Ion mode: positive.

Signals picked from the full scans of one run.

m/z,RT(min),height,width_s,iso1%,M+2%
628.537,16.91,1.6e2,13,-,-
523.491,16.91,1.4e2,5,-,-
639.555,16.91,1.4e2,4,-,-
516.432,16.91,1.3e2,11,-,-
568.577,16.91,1.1e2,7,-,-
539.528,16.91,1.0e2,7,-,-
371.299,16.91,8.6e1,10,-,-
403.305,16.91,8.2e1,5,-,-
409.350,16.91,5.8e1,10,-,-
754.642,16.91,5.6e1,14,-,-
585.497,16.92,1.5e2,14,-,-
627.534,16.92,1.4e2,5,-,-
381.319,16.92,9.3e1,38,-,-
434.365,16.92,5.6e1,4,-,-
291.255,16.92,4.4e1,3,-,-
631.525,16.93,1.6e2,7,-,-
648.608,16.93,1.5e2,5,-,-
637.556,16.93,1.3e2,4,-,-
714.592,16.93,9.1e1,4,-,-
716.580,16.93,8.1e1,7,-,-
609.612,16.93,6.7e1,4,-,-
446.347,16.93,6.5e1,6,-,-
413.383,16.93,4.8e1,3,-,-
891.705,16.93,4.4e1,5,-,-
546.479,16.94,1.4e2,23,-,-
554.551,16.94,1.2e2,4,-,-
553.530,16.94,1.1e2,3,-,-
850.257,16.94,9.8e1,6,85,-
367.309,16.94,6.8e1,11,-,-
499.396,16.95,1.5e2,4,-,-
441.375,16.95,1.4e2,4,-,-
681.580,16.95,1.1e2,3,-,-
712.616,16.95,9.8e1,3,-,-
663.472,16.95,6.7e1,4,-,-
427.391,16.95,6.4e1,9,-,-
354.287,16.95,6.3e1,17,-,-
313.234,16.95,5.6e1,10,-,-
498.395,16.96,1.4e2,5,-,-
639.535,16.96,1.3e2,3,-,-
443.335,16.96,9.6e1,16,-,-
756.620,16.96,7.2e1,5,-,-
702.675,16.96,5.5e1,4,-,-
921.741,16.96,5.4e1,12,-,-
355.292,16.96,4.8e1,3,-,-
625.533,16.97,1.5e2,7,-,-
553.457,16.97,1.3e2,5,-,-
711.595,16.97,9.1e1,9,-,-
497.384,16.97,8.6e1,7,-,-
519.138,16.97,5.6e1,4,-,-
472.380,16.97,5.0e1,7,-,-
953.818,16.97,4.5e1,4,-,-
764.533,16.98,1.6e2,4,-,-
626.543,16.98,1.5e2,6,-,-
560.484,16.98,1.5e2,5,-,-
596.605,16.98,1.1e2,8,-,-
405.317,16.98,9.9e1,22,-,-
550.188,16.98,9.0e1,5,-,-
429.315,16.98,8.3e1,8,-,-
382.328,16.98,4.8e1,7,-,-
771.615,16.98,4.2e1,5,-,-
546.481,16.99,1.4e2,3,-,-
710.612,16.99,9.0e1,5,-,-
273.169,16.99,8.7e1,5,-,-
436.371,16.99,8.1e1,6,-,-
691.594,16.99,7.9e1,4,-,-
533.364,16.99,6.4e1,3,-,-
352.302,16.99,4.2e1,4,-,-
478.418,17.00,1.4e2,10,-,-
769.489,17.00,1.2e2,3,-,-
653.547,17.00,1.0e2,4,-,-
469.439,17.01,1.2e2,11,-,-
789.471,17.01,8.0e1,4,-,-
408.357,17.01,7.7e1,6,-,-
709.613,17.01,7.4e1,4,-,-
355.297,17.01,4.2e1,3,-,-
396.338,17.01,1.2e2,8,-,-
525.502,17.01,1.1e2,4,-,-
383.330,17.01,5.2e1,4,-,-
703.212,17.02,1.3e2,4,-,-
357.267,17.02,1.3e2,3,-,-
511.404,17.02,9.5e1,4,-,-
497.472,17.03,1.2e2,8,-,-
704.218,17.03,1.1e2,3,-,-
790.591,17.03,8.5e1,3,-,-
1001.839,17.03,6.3e1,4,-,-
702.690,17.03,5.5e1,4,-,-
453.408,17.04,1.5e2,31,-,-
714.609,17.04,1.2e2,9,-,-
683.559,17.04,9.6e1,3,-,-
512.509,17.04,9.3e1,9,-,-
788.616,17.04,7.2e1,8,-,-
731.590,17.04,6.4e1,3,-,-
716.692,17.04,5.4e1,7,-,-
1020.869,17.04,5.4e1,6,-,-
1025.864,17.04,5.3e1,3,-,-
757.595,17.04,5.0e1,6,-,-
702.563,17.05,1.5e2,3,-,-
681.560,17.05,1.3e2,4,-,-
448.376,17.05,8.3e1,24,-,-
740.641,17.05,7.4e1,9,-,-
